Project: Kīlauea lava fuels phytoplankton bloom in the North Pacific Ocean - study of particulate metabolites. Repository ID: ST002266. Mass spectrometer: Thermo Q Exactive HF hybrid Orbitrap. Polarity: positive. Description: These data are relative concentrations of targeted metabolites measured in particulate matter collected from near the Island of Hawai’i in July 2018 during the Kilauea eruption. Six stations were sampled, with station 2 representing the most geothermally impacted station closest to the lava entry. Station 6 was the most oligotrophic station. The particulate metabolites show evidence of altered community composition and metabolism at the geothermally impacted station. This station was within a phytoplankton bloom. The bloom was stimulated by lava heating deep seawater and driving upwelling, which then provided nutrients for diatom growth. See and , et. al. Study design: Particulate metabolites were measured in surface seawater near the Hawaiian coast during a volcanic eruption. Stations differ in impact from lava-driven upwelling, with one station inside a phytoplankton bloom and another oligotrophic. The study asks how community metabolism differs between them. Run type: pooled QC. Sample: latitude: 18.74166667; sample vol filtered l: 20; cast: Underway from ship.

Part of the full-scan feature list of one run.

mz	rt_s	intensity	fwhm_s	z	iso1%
168.1019	48	3.7e5	4	-	-
213.0360	48	2.7e5	3	-	-
193.0627	48	9.3e4	5	-	-
269.8728	48	9.0e4	2	-	-
191.0540	48	4.6e5	4	-	-
94.5468	48	4.2e5	9	-	-
129.0524	48	2.6e5	3	-	-
364.8106	48	1.8e5	6	-	-
168.0880	48	1.7e5	2	-	-
126.0414	48	1.0e5	4	-	-
229.9581	48	3.4e5	10	-	-
130.0976	48	2.3e5	2	-	-
152.0455	48	1.9e5	3	-	-
101.0601	48	1.7e5	25	-	-
297.9329	48	9.7e4	5	-	-
192.1596	48	9.0e4	2	-	-
252.9405	48	7.8e4	4	-	-
229.9248	48	6.7e4	4	-	-
163.0187	48	6.4e4	4	-	-
148.0427	48	6.1e5	3	-	-
166.0533	48	3.2e5	3	-	-
306.8518	48	2.8e5	8	-	-
267.9176	48	2.3e5	9	-	-
102.0554	48	1.0e5	13	-	-
257.8887	48	7.8e4	5	-	-
168.0961	49	2.8e5	2	-	-
226.8909	49	1.8e5	9	-	-
288.2031	49	9.5e4	2	-	-
146.1539	49	8.6e4	1	-	-
163.0787	49	8.1e4	2	-	-
420.8323	49	7.5e4	4	-	-
207.0686	49	7.4e5	4	1	9
268.0792	49	6.9e5	5	1	12
175.1190	49	2.1e5	4	-	-
144.6052	49	1.5e5	2	-	-
244.9016	49	1.3e5	6	-	-
145.0495	49	1.3e5	4	-	-
203.9980	49	8.8e4	17	-	-
348.0199	49	8.5e4	2	-	-
245.1497	49	8.3e4	2	-	-
166.1207	49	7.8e4	2	-	-
172.1332	49	3.5e5	6	-	-
284.8699	49	3.3e5	6	-	-
196.0969	49	1.4e5	3	-	-
313.9105	49	1.4e5	7	-	-
228.0979	49	9.7e4	2	-	-
303.9019	49	7.8e4	4	-	-
368.8226	49	7.2e4	3	-	-
329.1344	50	8.2e5	2	-	-
130.0500	50	3.4e5	2	-	-
218.1387	50	2.2e5	5	-	-
352.8448	50	1.8e5	7	-	-
250.0799	50	1.3e5	2	-	-
330.8629	50	9.8e4	5	-	-
157.1223	50	8.2e4	31	-	-
185.1536	50	7.4e4	35	-	-
151.1118	50	6.4e4	4	-	-
205.0893	50	2.7e5	3	-	-
146.0924	50	1.7e5	2	-	-
228.1343	50	1.3e5	3	-	-
304.1583	50	1.1e5	3	-	-
144.9344	50	1.0e5	9	-	-
180.5746	50	8.3e4	10	-	-
195.1213	50	7.1e4	5	-	-
307.0833	50	4.5e5	4	2	25
124.0438	50	4.0e5	13	-	-
99.0557	50	3.1e5	44	-	-
405.1795	50	2.8e5	3	-	-
125.0790	50	2.5e5	2	-	-
97.0844	50	1.3e5	3	-	-
183.9651	50	1.2e5	6	-	-
416.1706	50	1.2e5	2	-	-
332.9550	50	1.1e5	17	-	-
332.0755	50	7.7e4	3	-	-
213.1460	50	5.9e4	3	-	-
193.9737	50	5.8e4	2	-	-
94.5463	51	3.9e5	9	-	-
190.1438	51	3.1e5	3	-	-
244.0237	51	3.0e5	17	-	-
221.0077	51	2.8e5	19	-	-
177.0580	51	1.9e5	3	-	-
110.5219	51	1.2e5	6	-	-
152.0675	51	9.1e4	2	-	-
787.3695	51	9.0e4	2	-	-
181.0717	51	8.2e4	5	-	-
174.5267	51	7.2e4	3	-	-
150.0550	51	7.0e4	2	-	-
241.9111	51	4.5e4	2	-	-
202.9971	51	7.0e5	18	-	-
394.1885	51	4.0e5	3	2	35
109.0652	51	8.1e4	47	-	-
113.0600	51	1.5e5	28	-	-
235.9068	51	1.1e5	6	-	-
222.9196	51	9.6e4	10	-	-
107.0859	51	7.6e4	45	-	-
96.9614	51	5.3e4	1	-	-
135.0443	51	5.3e4	21	-	-
191.9561	51	4.8e4	2	-	-
167.1066	52	7.6e4	55	-	-
382.8372	52	7.0e4	27	-	-
155.9931	52	6.6e4	4	-	-
106.0655	52	6.0e4	3	-	-
262.8879	52	3.3e5	11	-	-
197.9924	52	1.1e5	73	-	-
348.0704	52	3.5e5	2	-	-
480.2006	52	3.0e5	1	-	-
97.0765	52	1.6e5	1	-	-
219.1340	52	1.2e5	3	-	-
370.0527	52	1.2e5	2	-	-
269.1608	52	1.1e5	2	-	-
265.0741	52	1.0e5	1	-	-
204.9950	52	9.7e4	13	-	-
205.1182	52	9.5e4	1	-	-
111.0444	52	8.9e4	18	-	-
102.1281	52	6.1e4	3	-	-
533.2389	53	5.3e5	1	2	42
182.1176	53	4.7e5	2	-	-
260.1969	53	4.2e5	2	-	-
202.1074	53	3.2e5	2	-	-
317.1344	53	2.6e5	3	-	-
345.0459	53	2.3e5	1	-	-
130.0864	53	2.2e5	2	-	-
173.1000	53	2.1e5	1	-	-
101.1078	53	1.6e5	1	-	-
212.1282	53	1.4e5	1	-	-
544.2304	53	1.3e5	1	-	-
153.0910	53	1.0e5	86	-	-
169.0971	53	1.0e5	2	-	-
215.1391	53	8.1e4	2	-	-
171.1379	53	7.8e4	37	-	-
99.0141	53	7.6e4	5	-	-
252.0455	53	5.8e4	2	-	-
110.0603	53	5.7e4	3	-	-
108.0214	53	5.1e4	2	-	-
522.2474	53	8.0e5	1	2	43
204.0787	53	7.4e5	2	-	-
242.1499	53	6.6e5	2	-	-
183.0765	53	4.7e5	1	-	-
184.1332	53	3.7e5	2	-	-
586.2767	53	3.1e5	1	-	-
351.1163	53	2.6e5	2	-	-
158.1540	53	2.5e5	1	-	-
206.0756	53	2.1e5	2	-	-
597.2681	53	1.6e5	1	-	-
236.0951	53	1.5e5	1	-	-
213.1234	53	1.4e5	2	-	-
192.0786	53	1.0e5	1	-	-
209.1263	53	1.0e5	2	-	-
175.1078	53	9.2e4	1	-	-
140.5337	53	5.8e4	5	-	-
194.1288	53	3.7e5	2	-	-
126.0664	53	3.0e5	1	-	-
402.1622	53	2.5e5	1	-	-
180.1362	53	2.1e5	2	-	-
229.1548	53	1.9e5	2	-	-
159.0652	53	1.8e5	2	-	-
245.0987	53	1.5e5	1	-	-
436.1234	53	1.1e5	1	-	-
125.0599	53	1.1e5	46	-	-
224.0917	53	9.9e4	1	-	-
241.0294	53	8.9e4	3	-	-
252.1444	53	7.6e4	2	-	-
276.1555	53	7.2e4	2	-	-
229.1182	53	7.1e4	4	-	-
281.9199	53	5.9e4	13	-	-
238.0674	53	5.6e4	6	-	-
303.1551	54	8.0e5	2	-	-
189.0048	54	6.0e5	2	-	-
209.0445	54	5.1e5	2	-	-
288.1918	54	4.2e5	2	-	-
250.6001	54	3.9e5	2	-	-
202.1802	54	3.5e5	2	-	-
127.0326	54	2.7e5	2	-	-
137.0588	54	2.6e5	2	-	-
308.9542	54	2.4e5	2	-	-
204.1594	54	2.4e5	2	-	-
220.0430	54	2.3e5	2	-	-
465.1219	54	1.8e5	2	-	-
131.0385	54	1.6e5	2	-	-
286.9722	54	1.4e5	2	-	-
460.1663	54	1.4e5	2	-	-
125.5525	54	1.3e5	2	-	-
230.1387	54	1.2e5	2	-	-
228.9933	54	1.2e5	2	-	-
246.9635	54	1.2e5	2	-	-
114.0447	54	1.1e5	2	-	-
246.0108	54	1.1e5	2	-	-
222.0316	54	1.0e5	2	-	-
270.1812	54	9.9e4	2	-	-
273.1445	54	9.6e4	1	-	-
224.9816	54	9.3e4	2	-	-
500.1933	54	9.1e4	1	-	-
208.0647	54	7.8e4	1	-	-
140.0682	54	6.0e4	52	-	-
227.0814	54	8.1e5	2	-	-
186.0549	54	7.1e5	2	1	8
232.0605	54	6.3e5	2	-	-
191.0338	54	4.4e5	2	-	-
243.0591	54	3.9e5	2	-	-
120.0238	54	3.7e5	5	-	-
